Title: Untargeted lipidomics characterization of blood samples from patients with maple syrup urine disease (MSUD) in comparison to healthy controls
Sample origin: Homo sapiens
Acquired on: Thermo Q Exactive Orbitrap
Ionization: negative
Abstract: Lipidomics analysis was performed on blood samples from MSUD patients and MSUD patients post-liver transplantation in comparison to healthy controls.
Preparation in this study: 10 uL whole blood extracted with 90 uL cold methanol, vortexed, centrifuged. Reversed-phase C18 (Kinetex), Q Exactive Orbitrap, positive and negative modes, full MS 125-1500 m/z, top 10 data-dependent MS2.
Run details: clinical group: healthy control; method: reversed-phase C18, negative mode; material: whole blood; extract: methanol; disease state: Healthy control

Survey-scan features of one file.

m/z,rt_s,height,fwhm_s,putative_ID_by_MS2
889.7067,229,1.0e6,3,
913.7511,229,5.9e5,3,
916.7260,230,5.3e5,3,
915.7198,230,5.1e5,3,
939.7668,230,3.3e5,4,
889.7507,231,5.6e5,3,
865.7068,231,5.0e5,3,
915.7665,231,1.5e6,3,
891.7222,231,1.4e6,3,
918.7409,231,5.7e5,3,
917.7329,231,4.8e5,5,
894.7238,231,3.3e5,2,
941.7815,232,5.6e5,3,
235.9735,232,4.6e5,72,
917.7819,233,1.9e6,2,
891.7661,233,4.2e5,3,
184.0971,233,3.6e5,67,
893.7378,234,1.3e6,3,
943.7971,234,7.7e5,3,
920.7564,235,6.8e5,4,
919.7491,235,6.4e5,6,
921.7630,236,5.8e5,5,
311.1690,238,6.7e6,63,C17H27O3S-
325.1845,238,6.4e6,63,C18H29O3S-
339.2001,238,4.3e6,63,
389.3097,238,4.2e6,57,
297.1531,238,2.1e6,63,C16H25O3S-
265.1481,238,6.8e5,64,
390.3128,240,1.0e6,58,
201.0250,284,1.8e6,4,
217.0028,284,1.5e6,4,
234.9758,284,1.3e6,5,
141.0158,285,3.1e6,8,
158.9745,285,1.0e6,12,
